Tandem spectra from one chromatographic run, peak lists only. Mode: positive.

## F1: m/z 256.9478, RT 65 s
178.9442 100
134.9562 63
196.9558 58
176.9498 24
180.9413 14
179.9455 12
152.9681 11
102.9288 10
119.9507 9
100.9319 8
151.9254 8
97.9652 8
173.1546 8
188.9156 7
150.9542 7
184.9516 7
254.9418 7
133.9149 7

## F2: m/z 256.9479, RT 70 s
178.9457 100
134.9553 37
196.9556 30
176.9486 11
132.9571 11
180.9444 8
175.1187 7
190.0741 7
135.8956 6
197.9685 6
181.0670 6
136.8949 6
105.9711 6
235.0796 6
134.8999 5
203.1076 5
207.8799 5
159.9520 5

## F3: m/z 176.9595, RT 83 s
101.0027 100
106.9994 76
116.0040 68
136.9998 57
97.9942 52
146.0059 40
107.9969 16
126.0122 15
158.1205 13
148.0022 10
138.0078 9
117.0010 8
145.9838 7
129.9893 7
117.9994 7
144.9902 6
140.0067 6
90.9835 6

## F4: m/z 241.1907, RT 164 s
123.1172 100
162.9734 80
180.9862 33
140.1443 21
187.0283 18
182.9846 16
91.0527 13
123.0393 12
50.0404 12
151.0732 12
233.0105 12
111.1190 11
208.1045 10
210.0871 10
117.0183 10
140.0778 10
168.1048 10
200.0712 10

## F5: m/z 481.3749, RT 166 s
140.1437 100
252.1321 43
419.2575 34
262.1190 31
347.1369 31
401.2398 30
307.8978 29
321.2415 29
304.1244 29
359.9593 28
217.1161 26
200.1274 26
342.2638 26
370.1140 26
358.0703 25
441.2852 25
308.0829 25
383.1044 25

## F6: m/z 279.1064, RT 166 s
241.2026 100
242.2047 8
123.1159 7
140.1407 6
233.0844 5
261.1180 5
183.9198 5
205.0499 5
269.0587 4
152.9514 4
181.0837 4
161.0643 4
215.1093 4
181.0516 4
261.0666 4
160.0859 4
127.0355 4
180.9927 4

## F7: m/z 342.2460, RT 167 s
183.0951 100
340.2389 86
283.0432 81
295.1313 81
167.0359 77
241.2025 76
263.1208 75
123.1182 72
243.0958 72
199.0790 71
207.1269 70
139.0670 68
267.0944 68
324.2231 68
102.0670 65
134.9514 65
214.0107 63
123.0416 62

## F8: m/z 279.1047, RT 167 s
241.2025 100
207.0210 8
241.2566 8
163.0429 7
242.2028 7
113.9816 6
189.0904 6
213.0888 6
180.0464 6
207.1040 6
277.1063 6
199.9869 6
236.0183 6
121.0630 6
176.1533 5
178.0228 5
209.0818 5
263.1544 5

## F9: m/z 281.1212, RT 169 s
241.2032 100
242.2054 22
205.1310 14
279.1206 11
241.7420 8
139.0061 5
123.1142 5
201.0776 5
220.9746 5
240.9413 5
263.2386 5
109.0272 5
197.0795 5
216.1061 5
235.2029 5
119.0876 5
140.1453 5
205.9860 5

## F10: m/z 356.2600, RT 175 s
279.1533 100
233.1292 87
122.0746 73
281.1382 72
239.0933 70
149.0612 67
209.0964 67
148.0837 65
123.1190 63
280.1195 63
265.1274 62
107.0519 61
315.0911 61
154.0833 60
155.0754 55
213.0890 55
251.0625 55
300.0576 55

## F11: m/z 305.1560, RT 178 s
303.1194 100
303.1541 76
285.1136 68
259.1026 57
231.9758 50
189.1268 42
137.0608 37
205.0642 37
237.0794 37
226.1004 36
189.0970 35
226.1483 35
242.0605 35
243.1302 35
135.0831 34
157.0116 34
165.0665 34
225.1379 34

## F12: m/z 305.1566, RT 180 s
303.1574 100
225.1112 24
113.0614 18
227.1070 18
153.0893 17
279.0865 17
185.0632 17
185.1580 17
303.1960 17
179.0331 16
187.0710 16
191.0722 16
219.0941 16
259.1357 15
275.1677 15
143.0896 15
161.0533 15
181.0978 14

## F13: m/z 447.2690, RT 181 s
367.1592 100
387.1739 100
445.2405 86
347.1450 78
139.1186 67
193.0412 60
219.1412 60
147.1117 58
363.1645 58
195.1398 57
273.1414 57
193.0965 56
261.1118 54
280.0947 54
283.0800 54
253.0114 52
269.1341 52
157.1064 51

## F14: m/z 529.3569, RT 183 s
123.1160 100
342.2596 93
306.1724 61
140.1439 58
141.1454 54
483.3908 49
269.1866 46
372.0390 46
141.0807 43
233.0199 42
265.1437 41
360.8478 41
526.2673 40
383.2804 39
206.0888 37
251.1636 37
284.2164 37
343.2666 37

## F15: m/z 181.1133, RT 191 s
163.1129 100
101.0022 95
135.1154 87
141.9585 59
140.9975 54
105.0658 46
130.0743 39
139.0737 33
162.0530 31
123.0777 30
102.0104 28
144.9927 28
121.1000 27
96.9732 27
145.1001 27
100.9400 26
134.9764 26
156.0254 25

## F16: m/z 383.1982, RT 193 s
203.1042 100
204.1067 12
221.1141 10
381.1899 6
205.1313 4
303.1620 4
150.1363 3
158.0025 3
196.1968 3
203.1521 3
323.1443 3
193.1196 3
201.1359 3
265.0775 3
167.0687 3
207.0946 3
273.1436 3
285.0644 3

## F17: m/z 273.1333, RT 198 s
195.0990 100
227.0623 87
131.0834 86
230.9590 82
178.0136 81
179.1012 78
233.1220 77
179.0107 72
241.0631 69
194.9856 68
235.1188 68
145.0712 67
267.0893 67
271.1933 67
158.9691 65
252.7186 64
271.1273 62
163.1053 60

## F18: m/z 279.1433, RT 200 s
203.1029 100
258.0771 24
277.1381 19
219.0899 17
201.1267 14
162.9811 11
234.0823 11
195.9174 11
182.1310 10
221.1087 10
222.9739 10
123.1135 10
184.1019 10
215.1429 10
167.9128 10
145.0989 10
247.1158 10
152.0509 10

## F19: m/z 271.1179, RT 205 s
269.2048 100
195.0320 51
210.0820 51
259.0070 48
95.0867 47
181.1305 47
248.1232 44
179.0711 42
195.0931 42
229.0759 42
254.1526 41
143.0911 40
215.0342 40
218.0532 40
194.9931 39
253.1610 39
159.0085 38
221.1198 38

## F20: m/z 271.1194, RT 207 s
156.9748 100
141.1308 92
168.9682 89
230.0374 88
237.1018 86
142.1231 85
141.9595 83
117.0686 82
155.1081 82
161.0928 82
211.2023 82
125.0569 80
201.9902 80
198.0586 77
152.9447 75
136.9753 74
194.1102 74
212.1345 74

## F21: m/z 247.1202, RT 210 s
207.1371 100
193.1248 82
245.0796 55
245.2694 48
191.1062 47
229.1227 40
137.0559 36
151.0762 35
180.9843 32
230.1159 31
192.1110 30
205.1251 29
177.0908 28
227.1462 26
175.1121 25
154.0418 24
133.0998 22
173.0912 21

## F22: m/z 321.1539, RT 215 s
162.9728 100
319.1506 57
240.9851 51
319.2244 47
277.2166 34
199.1802 30
302.2184 28
91.0572 27
164.9672 27
180.9818 27
301.2183 26
277.2509 24
135.0813 23
240.1941 23
272.1159 23
191.0064 22
194.0879 22
163.9771 22

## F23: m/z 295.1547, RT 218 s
293.1709 100
293.2425 90
160.1294 81
257.2512 70
293.1001 69
161.1340 61
180.0439 57
275.2076 56
136.1194 54
236.9853 54
158.9498 53
206.0372 53
249.1990 53
108.0864 51
171.1165 51
191.1135 51
196.0750 51
215.0936 51

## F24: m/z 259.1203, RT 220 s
257.1014 100
133.0873 92
225.1468 70
131.0915 66
256.2690 66
181.0893 60
257.2523 60
156.1405 59
183.0979 58
196.9536 57
257.1457 54
173.1057 53
181.1204 52
188.1376 52
199.1126 52
215.0919 52
213.1032 51
203.1000 50

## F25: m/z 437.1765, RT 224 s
435.2357 100
372.1971 65
357.1721 54
279.1761 49
321.2448 48
226.0916 47
246.1364 45
372.8787 43
185.0825 42
178.9856 42
261.1181 42
137.0637 41
311.1745 41
373.1977 41
192.1109 40
303.1602 40
219.1149 39
230.1037 39

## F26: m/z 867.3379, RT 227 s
453.1671 100
454.1661 21
437.1909 12
438.1968 6
455.1733 6
565.3129 6
349.0634 6
129.9912 6
283.1032 6
441.9152 6
455.2370 5
506.6030 5
403.2574 5
708.2637 5
708.0201 5
455.3177 5
516.9476 5
300.8810 4

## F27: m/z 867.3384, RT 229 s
453.1661 100
454.1700 30
455.1685 14
437.1935 12
247.1395 9
331.1494 7
220.9893 7
691.5917 7
199.1101 6
268.1098 6
417.2299 6
456.1931 6
303.1533 6
379.1993 6
787.9053 6
797.1316 6
455.2411 5
497.2014 5

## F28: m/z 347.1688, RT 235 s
345.1657 100
205.1614 36
328.9405 36
151.0922 35
137.0614 34
189.0916 30
186.1045 29
220.9360 29
205.0930 28
229.0845 28
129.0515 27
164.8421 26
179.1134 26
216.1440 25
285.1357 25
266.9901 24
269.0653 24
325.7435 24

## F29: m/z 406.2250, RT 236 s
388.2289 100
370.2195 43
389.2339 29
178.0689 26
218.0971 14
356.2027 12
192.0841 11
338.1954 10
179.0703 10
371.2166 10
390.2293 7
216.0761 6
362.2275 6
220.0762 6
286.1621 6
163.0444 6
162.0336 5
145.0999 5

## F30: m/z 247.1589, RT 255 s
219.1752 100
177.0911 62
166.9718 52
191.1067 49
178.0684 43
161.1032 41
205.1219 41
149.0947 36
179.1078 34
192.1126 32
144.0610 28
175.0755 27
149.1360 26
206.1322 25
151.0748 24
178.1065 23
97.0086 22
168.0541 22

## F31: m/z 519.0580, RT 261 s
273.1493 100
340.1291 61
277.0893 60
374.1602 59
441.2928 59
489.4856 58
259.9944 57
272.1593 57
187.0781 56
319.2264 51
474.7527 51
381.9759 50
377.3618 49
350.1509 48
199.0235 46
231.1377 46
401.9362 46
414.9740 46

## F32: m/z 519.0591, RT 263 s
296.1102 100
349.1650 84
499.4905 84
215.1423 82
413.8116 79
498.4885 77
441.9334 75
203.1064 74
257.0925 74
331.9002 72
480.4759 72
442.3042 71
358.9109 69
273.1380 67
350.2330 67
515.4032 66
207.8815 64
213.0402 64

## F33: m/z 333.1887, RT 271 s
255.1409 100
196.9660 89
293.0439 89
271.0844 86
281.1025 80
217.0764 78
209.0542 74
149.0623 72
317.2039 71
315.2329 69
233.0786 68
257.1472 68
197.1336 65
202.1353 65
218.9156 65
179.0876 63
331.2596 63
183.1151 62

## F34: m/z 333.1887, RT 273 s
331.1880 100
256.1240 76
209.9471 65
331.2043 65
251.1788 64
135.0034 62
129.0702 61
275.1589 61
159.1119 59
217.0882 59
276.9475 59
158.9689 58
175.1497 58
221.0436 58
175.0759 57
185.9100 57
203.1750 57
257.1441 55

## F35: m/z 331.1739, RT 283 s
329.1760 100
127.0815 21
267.1946 21
133.0703 19
243.0717 18
182.0608 18
198.0171 17
279.2035 17
129.0722 16
151.1001 16
152.9968 16
201.1291 16
237.0259 15
267.9836 15
278.9908 15
197.0942 15
291.2306 15
205.9781 15

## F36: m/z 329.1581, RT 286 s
251.1575 100
182.9452 49
253.1799 49
263.1583 49
160.8811 48
173.0515 48
185.9748 48
203.1405 47
128.0479 46
231.1802 46
223.1071 44
257.0766 44
285.1466 44
176.1515 43
219.1715 43
169.8674 42
187.9311 40
265.1812 40

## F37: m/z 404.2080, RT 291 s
386.2144 100
354.1883 85
387.2172 66
178.0676 63
372.1991 54
401.2238 44
97.0098 37
220.0753 35
152.0532 33
259.1261 33
389.2259 32
124.0247 30
386.2805 28
179.0653 26
356.1533 22
265.9744 21
158.9586 21
357.1718 21

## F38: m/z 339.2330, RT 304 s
259.2840 100
264.9713 69
299.8982 69
314.2146 69
337.2376 67
237.0554 60
296.1572 58
111.0811 57
180.9684 56
191.0223 55
192.0882 55
115.0504 54
294.2221 54
101.0001 51
162.0734 51
337.1111 50
214.0365 49
121.0957 46

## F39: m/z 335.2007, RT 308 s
333.1959 100
152.0740 79
258.2767 75
125.1317 70
217.1688 66
265.9018 64
266.9639 63
214.1676 60
333.1468 60
250.9421 59
333.2394 59
156.1002 58
294.2052 55
252.0782 54
277.2078 54
167.9164 53
293.1003 53
107.0846 52

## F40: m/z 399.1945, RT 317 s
219.0966 100
129.0913 83
363.1714 80
234.9826 75
282.9456 68
135.0020 67
195.1394 64
159.0401 63
228.1033 63
129.0506 61
301.2091 61
131.0704 59
146.0851 59
161.1273 59
217.1189 59
242.1778 59
357.1932 59
397.2609 59

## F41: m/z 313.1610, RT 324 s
311.2456 100
253.2161 87
311.1677 72
279.9871 70
225.8932 66
153.8998 64
139.1063 61
176.9855 60
311.2027 57
109.0267 56
223.0936 54
282.0987 54
224.1082 52
240.9890 52
207.0917 51
203.8685 50
218.0988 48
309.0851 48

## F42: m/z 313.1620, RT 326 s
209.9566 100
274.1575 97
248.8999 94
218.1253 92
169.0835 90
290.9166 87
165.1248 86
117.0701 84
271.2657 84
267.1974 82
207.8054 79
244.0949 77
217.1272 76
119.0458 74
143.9951 74
217.0129 74
178.1177 71
273.9203 71

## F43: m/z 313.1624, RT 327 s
311.2616 100
136.0860 98
220.1786 95
271.2363 95
250.9416 87
121.0692 85
203.1730 85
273.9566 84
116.1070 82
287.0266 82
215.9267 80
195.1002 78
230.9639 76
269.8878 76
215.8799 75
257.1899 75
158.9671 73
201.1557 71

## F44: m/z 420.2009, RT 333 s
290.1189 100
178.0684 74
354.1867 70
386.2119 56
149.0240 48
291.1202 47
417.2179 42
286.1268 41
418.1565 40
179.0805 37
218.0575 37
192.0855 31
354.9317 30
197.0728 29
313.1824 28
133.9770 28
345.9839 28
206.0648 27

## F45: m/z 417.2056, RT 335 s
290.1212 100
178.0641 54
192.0857 37
417.2029 29
248.1117 29
386.2096 29
177.0611 19
388.1908 18
246.0988 17
272.1115 16
152.0532 16
356.1663 16
271.9084 15
162.0445 15
268.1186 15
205.0953 14
97.0064 14
149.0945 14

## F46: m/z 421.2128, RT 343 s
321.1439 100
247.1322 69
419.2318 69
288.9186 49
418.2136 47
147.0435 46
233.1219 45
380.1719 43
269.9823 42
356.8614 41
263.0564 40
322.1433 40
371.1798 40
258.9319 39
404.2759 39
146.9808 38
245.1747 38
315.1175 36

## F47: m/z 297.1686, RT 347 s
258.2791 100
257.2455 97
277.2198 75
141.1318 74
217.0769 69
291.0653 69
211.9939 68
249.1569 65
295.1842 65
162.1017 64
263.0722 64
128.9484 58
232.9272 58
243.0943 58
113.0968 56
107.0842 55
171.1072 55
259.1141 53

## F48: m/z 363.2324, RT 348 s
361.2374 100
315.1347 33
149.1380 31
275.1959 30
175.1448 27
299.2083 27
341.9756 26
111.0450 25
247.1914 25
316.0822 25
220.1752 24
317.0735 24
131.0927 23
289.1759 23
286.3126 23
245.1589 22
319.2209 22
142.0814 22

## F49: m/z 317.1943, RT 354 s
315.2274 100
315.1893 15
315.1434 13
245.9007 11
152.0585 9
223.0663 8
171.0059 8
194.9579 8
315.2899 8
279.1978 8
107.0841 8
301.1801 8
258.1251 7
201.1382 7
279.9930 7
95.0852 7
242.2882 7
255.9174 7

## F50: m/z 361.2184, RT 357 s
359.2193 100
177.1121 34
207.1513 33
315.1985 32
133.0984 31
341.2103 29
109.1033 29
296.0599 28
213.1281 28
121.1104 27
229.9905 27
121.0644 27
187.1448 27
323.9738 27
327.2270 27
359.1467 27
290.9294 26
160.1152 25

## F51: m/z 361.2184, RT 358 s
359.2216 100
185.0945 63
121.1016 61
226.9452 58
175.1473 57
199.1128 48
125.0643 41
147.1060 38
143.0673 38
329.0329 36
152.0781 35
328.2825 35
239.1298 34
268.1017 34
141.0938 34
203.1412 34
215.1392 34
293.2112 33

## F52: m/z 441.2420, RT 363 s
173.0785 100
439.3418 88
276.1641 69
135.0755 68
291.2286 68
367.2088 67
237.1006 63
252.8963 63
279.0985 62
266.1930 60
355.3329 60
372.2360 60
246.0322 59
315.0360 59
323.1511 58
349.0256 58
247.2260 56
321.1153 56

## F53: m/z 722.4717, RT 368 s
301.1345 100
247.2008 67
266.9823 63
177.1096 62
385.1735 59
522.2679 59
549.7792 59
158.9617 58
517.9793 56
648.2661 56
291.2352 55
318.9045 55
297.0231 53
326.8566 53
269.9624 51
292.1970 51
441.2246 51
453.2431 51

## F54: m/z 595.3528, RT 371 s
301.1421 100
315.1912 60
317.2079 59
317.1116 58
332.9577 44
309.2061 43
123.0387 39
199.0891 38
302.1393 38
327.1158 38
392.0580 38
318.2085 37
491.0312 36
291.1953 35
317.7188 35
430.1721 35
314.1747 34
481.4733 34

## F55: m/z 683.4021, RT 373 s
401.2258 100
403.2473 66
679.4761 47
680.4841 45
402.2281 44
681.3497 39
407.2256 31
293.1094 30
305.1649 30
487.1531 29
190.8512 29
317.2083 29
361.2336 29
433.2192 29
597.3388 29
655.9138 29
226.9558 28
227.1268 28

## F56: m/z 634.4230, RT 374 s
617.4277 100
359.2165 60
362.9315 45
247.2058 40
339.1995 38
353.2134 37
192.1455 28
325.0570 28
340.1237 28
361.1595 28
161.1293 26
165.0874 26
398.1495 25
271.0754 25
282.1820 25
301.1353 24
629.8656 24
293.1674 23

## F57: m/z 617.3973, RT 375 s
339.1931 100
340.1919 33
133.0847 16
451.2207 15
301.1357 14
614.4333 12
247.2076 11
266.0859 11
122.0607 10
337.2108 10
291.2230 10
305.0157 10
343.2228 10
557.7684 10
135.0039 10
167.0814 10
339.2472 10
343.1486 10

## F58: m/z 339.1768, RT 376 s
301.1408 100
229.0072 21
272.0591 17
337.1854 16
186.0110 14
159.1199 14
337.2289 13
323.1414 12
258.9605 12
235.0673 11
300.7801 11
310.9032 11
189.0849 10
227.0999 10
255.1258 10
277.1505 10
277.2167 10
220.9378 10

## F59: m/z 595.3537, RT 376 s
315.1928 100
317.2075 64
509.2705 39
317.1152 35
263.0694 32
301.1393 26
316.1942 26
510.2777 22
319.2243 20
318.2078 20
123.0476 18
259.0919 17
306.1322 15
333.1938 15
369.0031 15
510.3091 15
215.0839 14
491.1627 14

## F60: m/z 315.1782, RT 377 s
313.2128 100
150.9590 85
292.3605 85
205.0662 77
267.1906 74
99.0811 73
243.1432 71
165.0453 70
250.9223 70
107.0492 68
266.1216 68
167.1071 67
196.1241 67
131.0905 66
149.1333 64
181.0589 64
241.1222 64
252.2019 63

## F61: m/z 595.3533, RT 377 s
315.1927 100
317.2120 35
509.2668 33
316.1894 27
592.4177 20
301.1338 19
593.3735 15
112.0433 14
226.9590 14
318.2103 14
257.1417 14
349.1818 13
375.1946 13
314.2066 13
188.0630 12
299.1500 12
304.1578 12
445.2425 12

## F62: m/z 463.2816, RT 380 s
173.0774 100
353.2793 56
377.2141 56
284.1267 54
299.0218 54
404.2466 54
178.1117 52
227.2312 52
337.1629 52
151.0197 51
190.1723 48
274.1268 47
311.1971 45
319.2202 45
397.2318 45
248.1053 44
370.2187 43
377.1852 43

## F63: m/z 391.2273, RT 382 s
305.1697 100
380.7178 84
389.2643 83
370.2202 79
370.1726 72
152.0509 66
109.0969 63
296.9366 61
162.0369 58
279.1142 58
374.9237 58
129.0544 57
303.2137 57
178.0692 54
321.1428 54
186.1326 53
356.2025 53
389.1938 53

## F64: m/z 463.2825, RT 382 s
461.2227 100
171.0654 75
365.1666 69
365.6687 58
304.7888 52
338.1657 50
178.0665 49
186.0810 49
393.2004 49
339.8694 48
354.1886 47
404.2239 45
337.1601 44
436.2344 44
144.0948 43
410.2136 42
421.2166 42
137.0574 40

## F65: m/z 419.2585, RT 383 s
293.1443 100
417.2513 72
400.3027 68
202.9705 51
338.1946 49
287.9427 47
358.0523 46
225.1181 45
379.2046 45
149.0160 41
193.0864 41
210.0564 41
339.3483 41
361.1957 41
135.0773 40
276.1332 39
300.2166 39
370.1785 39

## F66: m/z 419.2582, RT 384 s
142.0571 100
149.0208 96
301.1434 85
119.0885 83
363.2141 76
320.0343 71
171.0756 69
226.9502 69
261.0675 69
388.2595 68
123.1199 67
167.0754 65
207.1018 64
279.2834 64
388.2296 64
290.0534 63
364.2388 62
416.2366 62

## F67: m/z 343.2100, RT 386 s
341.1979 100
327.2011 95
302.0123 76
135.0820 68
281.2524 68
195.1214 66
320.0203 66
163.0567 62
196.1345 61
261.1545 61
156.1413 60
231.1351 60
128.0615 59
129.9873 56
211.1076 56
155.0863 54
133.0590 52
340.6878 52

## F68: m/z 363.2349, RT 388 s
286.3218 100
361.2328 98
307.0956 58
226.9561 57
187.1243 51
181.0846 47
255.1307 46
269.1932 46
321.9912 46
346.9967 46
273.1483 43
361.1337 43
99.0765 42
109.1028 42
233.1144 42
297.2445 41
233.8654 40
325.0622 40

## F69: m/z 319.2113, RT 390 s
239.1069 100
317.1518 36
317.2076 34
289.2147 33
135.0814 32
105.0677 31
177.0918 30
317.1141 30
174.0813 27
240.1101 27
187.0668 26
191.1440 26
223.0856 25
235.0685 24
213.1587 23
209.1568 23
179.1400 22
301.1817 21

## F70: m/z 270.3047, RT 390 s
228.1218 100
222.9400 98
158.9581 94
186.0096 87
195.1762 81
156.9449 79
232.1275 77
131.0393 74
205.0674 74
267.1174 74
245.1104 70
227.1761 68
244.9671 68
265.0946 68

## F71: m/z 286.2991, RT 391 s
284.3296 100
121.0282 61
161.9672 55
269.3028 52
223.1801 50
240.0732 50
220.9265 44
241.1875 41
261.1108 41
159.0755 40
281.2637 40
284.2954 40
134.9769 39
284.2552 38
241.1505 37

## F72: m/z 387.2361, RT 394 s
370.2202 100
385.2334 43
371.2220 35
178.0674 24
338.1935 17
283.2155 16
286.1616 15
339.1997 14
218.1059 14
176.0287 13
358.1283 13
256.1229 12
114.0369 12
384.1970 12
99.0283 11
174.0410 11
347.2005 11
132.0772 11

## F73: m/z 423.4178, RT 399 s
140.1422 100
421.2576 58
420.2834 54
385.1777 43
356.9091 41
301.1466 35
139.0288 32
288.9362 31
203.1410 31
279.1673 31
178.0694 30
331.1647 29
297.7768 29
343.1893 29
343.2261 28
374.6760 28
216.9270 28
348.2247 27

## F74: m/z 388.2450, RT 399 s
370.2169 100
339.2010 31
178.0686 28
371.2251 28
286.1607 17
386.2261 14
372.2177 13
385.2346 13
95.0877 11
268.8574 11
119.0895 10
146.1039 10
306.1759 10
356.2579 10
373.2309 10
118.0643 9
165.1270 9
205.0998 9

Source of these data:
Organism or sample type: Cyanobacteria
Mass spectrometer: maXis
Preparation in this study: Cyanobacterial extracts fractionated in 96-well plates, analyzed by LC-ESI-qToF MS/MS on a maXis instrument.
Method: LC-ESI-qToF MS/MS, maXis
Project: Cyanobacteria
